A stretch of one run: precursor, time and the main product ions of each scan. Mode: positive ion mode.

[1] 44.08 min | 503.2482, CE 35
strong (>30%): 312.2109 324.1607 325.1903 486.2127 487.1572
medium (5-30%): 311.1299 323.3753 372.0859 422.9848 442.3125 450.1678 458.4764 468.0900 495.7086

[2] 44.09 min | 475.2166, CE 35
strong (>30%): 227.0891 429.1339 430.2400 457.3171
medium (5-30%): 147.0777 191.1378 222.9984 271.1061 343.3186 346.0829 395.1885 413.2050 431.2242 439.1521

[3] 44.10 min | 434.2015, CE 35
strong (>30%): 368.1622 398.1351 416.2039
medium (5-30%): 314.1818 385.7146 404.0084 417.1479
weak (<5%): 272.2904 303.1487 332.0943 367.0233 387.9474 392.1100 419.2086

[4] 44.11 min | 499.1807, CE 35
strong (>30%): 481.2446
medium (5-30%): 453.2116 463.0748 482.2187
weak (<5%): 296.2312 299.2590 349.0623 352.9614 361.8999 435.0706 455.4179 457.1417 464.0012 484.2852

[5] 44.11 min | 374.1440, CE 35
strong (>30%): 126.8998 320.8730 339.1125
medium (5-30%): 144.9597 189.1490 217.1513 230.8042 235.1060 248.0558 248.9097 266.0935 302.9774 320.0159 355.9895

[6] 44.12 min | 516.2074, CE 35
strong (>30%): 387.2164 498.6933
medium (5-30%): 299.0392 316.9307 334.8214 369.2959 441.2070 481.1965 497.6700
weak (<5%): 173.0250 280.9767 336.1942 368.6598 480.5062

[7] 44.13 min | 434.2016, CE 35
strong (>30%): 416.1533
medium (5-30%): 272.1455 344.3026 355.0542 368.0815 374.3716 392.4232 398.1526 406.0882 417.2423
weak (<5%): 267.1530 271.1287 389.3010 419.6681

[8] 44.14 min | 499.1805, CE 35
strong (>30%): 481.2612
medium (5-30%): 435.2696 441.4179 453.3174 455.2616 463.4242
weak (<5%): 353.1634 365.9902 367.2819 413.2470 415.3516 452.4518 468.4962 482.2743

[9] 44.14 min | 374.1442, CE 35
strong (>30%): 126.9807 338.9672
medium (5-30%): 170.8136 194.7798 199.1193 216.9336 230.9236 248.1091 249.0443 266.0974 303.1406 320.3738 321.0575 338.2751

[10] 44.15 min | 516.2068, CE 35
strong (>30%): 387.1901 498.7929
medium (5-30%): 298.9763 317.1041 334.9283 369.1407 441.3375 480.5043 481.1868 498.0772
weak (<5%): 172.9227 334.2111 368.4392 445.0939

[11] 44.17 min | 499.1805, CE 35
strong (>30%): 481.2147
medium (5-30%): 223.1628 317.0200 335.0625 435.2113 441.3051 452.5270 453.3553 454.9335 463.2202 482.3199
weak (<5%): 159.0371 367.1776 467.3195

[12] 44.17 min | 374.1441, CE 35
strong (>30%): 320.9836 339.0271
medium (5-30%): 126.8993 170.9827 194.7974 199.0274 216.9942 230.8915 235.0554 249.0404 266.0143 303.2009 320.1420 338.2440

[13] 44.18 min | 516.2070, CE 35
strong (>30%): 498.7260
medium (5-30%): 299.0787 316.9139 334.9805 368.9927 387.1646 441.3437 480.5529 481.1819 497.7515
weak (<5%): 172.9244 281.1730 333.9885 386.4454

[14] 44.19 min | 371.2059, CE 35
strong (>30%): 354.3632 355.2815
medium (5-30%): 133.1764 190.8835 192.1213 209.0471 210.1740 277.2929 294.1170 312.0242 336.3854 345.3368 358.1920 363.1909

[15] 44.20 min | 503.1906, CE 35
strong (>30%): 311.1448 323.2319
medium (5-30%): 161.0320 175.0895 291.0574 340.3951 341.1758 485.1960
weak (<5%): 187.0442 191.1868 279.1390 371.2166 459.1967 484.2607

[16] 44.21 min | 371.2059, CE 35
strong (>30%): 354.1826 355.0773
medium (5-30%): 133.0606 191.1802 210.0867 248.0452 257.1095 282.2919 312.3840 326.0703 327.0855 328.2408 344.3327 362.8214

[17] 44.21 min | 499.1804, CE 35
strong (>30%): 482.2436
medium (5-30%): 225.1783 319.3372 320.8943 322.1838 371.2607 422.2580 437.1733 439.2022 454.3290 456.4169 469.9200 483.2603 485.9436

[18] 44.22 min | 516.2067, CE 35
strong (>30%): 499.6729
medium (5-30%): 317.9972 335.0588 335.9958 387.1710 388.1976 473.1531 482.1721
weak (<5%): 298.9216 300.1708 309.3051 337.0555 455.2153 481.3416

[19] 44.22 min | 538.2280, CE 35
strong (>30%): 311.2227 502.8564
medium (5-30%): 323.1228 328.9901 340.8818 502.1599 520.1785
weak (<5%): 290.0612 333.8193 365.9365 474.3334 494.3777 521.2331 529.2322

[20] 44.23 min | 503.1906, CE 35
strong (>30%): 311.1492 323.2091
medium (5-30%): 161.0894 175.0225 291.1197 341.1257 459.2024 485.1350
weak (<5%): 178.9984 187.1073 208.8613 217.2019 257.1515 279.1218

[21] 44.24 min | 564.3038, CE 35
strong (>30%): 511.0655
medium (5-30%): 235.0445 483.0360 510.4601
weak (<5%): 191.0742 248.9917 278.9619 293.0506 323.1204 337.0842 378.9413 381.0718 528.8653 546.3132

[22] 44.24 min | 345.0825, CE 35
strong (>30%): 241.0688
weak (<5%): 327.2996

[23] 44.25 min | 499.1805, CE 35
strong (>30%): 482.1599
medium (5-30%): 285.1010 299.2194 335.7027 440.0417 452.2069 454.2256 456.3535 457.0827 464.2827 483.2512 491.5815
weak (<5%): 170.9060 322.3435

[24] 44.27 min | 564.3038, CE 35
strong (>30%): 511.0616
medium (5-30%): 510.4413
weak (<5%): 191.0368 235.1345 248.9527 279.0111 293.0889 323.0692 335.0689 336.9561 469.0927 483.0892 528.8082 546.2024

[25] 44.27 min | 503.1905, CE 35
strong (>30%): 311.1889 323.1843
medium (5-30%): 161.0547 175.0807 291.2718 340.9599 485.1024
weak (<5%): 147.0376 191.0788 217.2043 295.1345 459.2545 486.1091 494.3802

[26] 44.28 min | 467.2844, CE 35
strong (>30%): 305.1021
medium (5-30%): 269.1681 287.1693 449.1884 451.6995
weak (<5%): 199.1665 317.2198 379.1498 405.0675 407.1139 423.0516 425.3354 431.3434 450.4900

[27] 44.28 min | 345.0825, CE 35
strong (>30%): 241.0660

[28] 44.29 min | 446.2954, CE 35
strong (>30%): 429.1390
weak (<5%): 133.0974 147.0487 177.0826 265.1308 322.9288 327.2323 341.2275 375.0407 385.3013 392.7450 410.8682

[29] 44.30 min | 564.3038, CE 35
strong (>30%): 511.0065
medium (5-30%): 234.9920 510.4041
weak (<5%): 191.0935 248.9825 278.9039 293.0187 323.0309 336.9636 379.1957 468.9171 483.1307 528.9108 546.1899

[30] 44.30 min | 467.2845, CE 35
strong (>30%): 305.0580
medium (5-30%): 269.2128 287.0997 449.2362
weak (<5%): 233.2489 366.4229 395.3673 396.0467 450.3242

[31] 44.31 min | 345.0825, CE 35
strong (>30%): 241.0504
weak (<5%): 327.1417

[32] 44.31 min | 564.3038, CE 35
strong (>30%): 511.0520 511.9412
medium (5-30%): 248.9980 510.4112 528.7047
weak (<5%): 235.0215 271.0481 293.0598 322.7860 337.1642 468.9564 529.6276 546.3571 547.2943

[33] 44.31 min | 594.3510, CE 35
strong (>30%): 541.0823
medium (5-30%): 191.0433 235.0090 278.9382 499.0683
weak (<5%): 309.0502 323.0816 366.9991 429.9910 576.1805

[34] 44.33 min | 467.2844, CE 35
strong (>30%): 305.0724
medium (5-30%): 269.1946 287.0900
weak (<5%): 215.1850 251.2604 449.0241

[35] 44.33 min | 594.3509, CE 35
strong (>30%): 541.1048
medium (5-30%): 191.0605 234.9354 278.9993 498.9940
weak (<5%): 322.9513 366.9335 430.0495 576.2237

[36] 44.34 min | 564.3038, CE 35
strong (>30%): 511.0262
medium (5-30%): 510.3939 512.0770 528.8227
weak (<5%): 235.0729 248.9949 279.0343 292.9808 322.9887 337.0133 378.9494 469.0343 483.1393 546.1776

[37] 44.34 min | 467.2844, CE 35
strong (>30%): 305.0858 306.1179
medium (5-30%): 222.1282 269.2461 270.2651 287.2147 288.1841 450.1182
weak (<5%): 339.1147 422.4758 424.3370 432.3475 438.3026 452.3694

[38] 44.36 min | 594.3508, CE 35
strong (>30%): 541.0939
medium (5-30%): 190.9647 234.9248 278.9970 499.0404
weak (<5%): 323.1088 367.0250 429.9912

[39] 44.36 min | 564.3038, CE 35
strong (>30%): 511.0148
medium (5-30%): 510.3757 512.0800 528.8846
weak (<5%): 191.0685 235.0075 248.8900 279.1534 293.0560 336.8904 469.0562 483.1024 528.1306 546.1761

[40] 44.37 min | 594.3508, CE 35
strong (>30%): 541.6417 542.2562
medium (5-30%): 191.1528 499.8565 577.2253
weak (<5%): 235.1009 236.0444 279.0455 280.0817 323.0413 323.8485 367.0710 368.0905 498.7297

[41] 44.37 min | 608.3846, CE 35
strong (>30%): 591.2015
medium (5-30%): 517.1985
weak (<5%): 190.9975 265.0667 295.1966 309.2124 339.0663 383.3550 410.9656 427.2996 429.3538 473.1877 498.9286 573.2895

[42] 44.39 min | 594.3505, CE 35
strong (>30%): 542.2053
medium (5-30%): 190.9198 500.0362 541.4199
weak (<5%): 192.0264 234.8663 235.9978 278.8780 279.9733 322.9814 324.0020 366.9178 368.1587 431.0752

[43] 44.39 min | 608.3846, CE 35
strong (>30%): 591.1782
medium (5-30%): 517.1725
weak (<5%): 251.1406 295.1837 322.7964 339.1739 367.0925 383.2151 427.1712 471.3304 473.2506 499.0331 555.0558 572.9940

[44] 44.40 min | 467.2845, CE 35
strong (>30%): 305.1328 306.2358 450.1825
medium (5-30%): 222.0595 269.0485 270.2123 287.0644 288.2115 339.1775 422.3293
weak (<5%): 176.0144 252.2972 405.3986 451.1674

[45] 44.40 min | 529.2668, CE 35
strong (>30%): 485.3658 511.1773
medium (5-30%): 320.1415 335.1806 365.1585 366.9554 384.6879 391.2967 397.4377 408.4114 443.2913 467.3427 475.7604 519.0100

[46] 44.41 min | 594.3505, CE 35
strong (>30%): 542.0895
medium (5-30%): 278.9272 500.0359 541.4709
weak (<5%): 190.9892 192.0769 234.8839 236.0911 280.1097 322.9020 324.1130 367.0920 368.0677 498.7835

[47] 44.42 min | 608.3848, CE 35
strong (>30%): 591.1757
medium (5-30%): 517.1843
weak (<5%): 190.8854 265.0728 278.8540 295.1266 339.2182 353.0273 383.1693 427.2528 471.2748 473.2209 498.9779 554.9797

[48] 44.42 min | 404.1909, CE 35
strong (>30%): 309.2108 314.2346 361.1394 385.7390 386.4602 389.2903 390.2395 394.6931
medium (5-30%): 302.2617 315.1508 337.2031 362.3990 376.1749 387.6624

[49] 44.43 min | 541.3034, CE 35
strong (>30%): 523.2337
medium (5-30%): 335.1824 393.3394 459.7711 475.0179 481.3035 482.8100 497.3639 505.2727 518.7565 524.1943 531.8995
weak (<5%): 367.0922 511.3792

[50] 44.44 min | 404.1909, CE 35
strong (>30%): 344.0745 386.2542 387.2624 390.1925
medium (5-30%): 137.9265 213.8831 242.1007 299.1190 300.2909 326.7658 331.1364 342.3181 348.3326 388.9677

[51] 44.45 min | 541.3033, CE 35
strong (>30%): 523.1878
medium (5-30%): 361.3495 379.1209 387.3578 392.2668 393.3869 394.9116 479.4256 481.2079 483.3217 497.1943 499.2234 513.3115 524.1772

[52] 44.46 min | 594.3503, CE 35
strong (>30%): 543.2321
medium (5-30%): 501.1409 541.3937 542.5818
weak (<5%): 190.9869 192.1117 193.0014 236.0880 237.0599 279.8919 281.0820 368.1288 369.0215 540.7896

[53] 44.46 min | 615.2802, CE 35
strong (>30%): 597.3622
medium (5-30%): 439.2118 571.3606
weak (<5%): 273.2888 314.1659 398.4055 453.5563 465.0469 485.3127 486.4521 494.3368 554.4565 555.3888 598.2922

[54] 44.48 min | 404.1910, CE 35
strong (>30%): 315.3600 327.2288 386.2209
medium (5-30%): 185.7821 206.9900 209.0201 281.1536 307.0719 336.1486 345.3980 363.1219 369.4058 373.0525 394.8041

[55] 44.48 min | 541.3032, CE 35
strong (>30%): 523.2390
medium (5-30%): 393.3541 409.4694 423.2989 439.2664 451.3299 455.4218 466.0601 478.7198 481.4160 497.2983 499.1119 524.1166
weak (<5%): 374.3958

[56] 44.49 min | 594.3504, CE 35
strong (>30%): 543.0331
medium (5-30%): 501.1086
weak (<5%): 191.1391 192.0196 193.0122 234.9153 236.0525 237.1361 279.0552 279.8332 280.8009 325.0532 368.9857 541.1088

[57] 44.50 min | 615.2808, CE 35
strong (>30%): 597.3610
medium (5-30%): 439.2125 571.2055
weak (<5%): 268.1767 314.2292 415.5090 453.0955 485.5019 516.6008 525.3423 579.6548 585.4619 598.2974 599.2095

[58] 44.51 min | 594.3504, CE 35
strong (>30%): 543.0607
medium (5-30%): 501.2147
weak (<5%): 191.0998 192.0302 193.0716 235.0098 236.0452 237.0347 278.9607 280.9982 325.1273 369.1156 500.4592 541.1768

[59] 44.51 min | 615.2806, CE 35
strong (>30%): 597.2969
medium (5-30%): 439.0276 571.2930
weak (<5%): 285.2502 296.0624 313.6808 451.8560 460.8260 483.2969 485.5701 494.1104 534.0168 579.2842 587.4911

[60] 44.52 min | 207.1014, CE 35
strong (>30%): 175.9999
medium (5-30%): 151.0622 175.0048 177.1391 178.9796 192.0857
weak (<5%): 147.0764 189.0174

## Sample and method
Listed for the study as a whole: Petroselinum crispum, blank sample
Instrument: LTQ-FT (Thermo Fisher Scientific)
This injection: cultivar: Paramount; tissue: shoot; treatment: greenhouse grown; organism: Petroselinum crispum
Study: LC-MS analysis of parsley
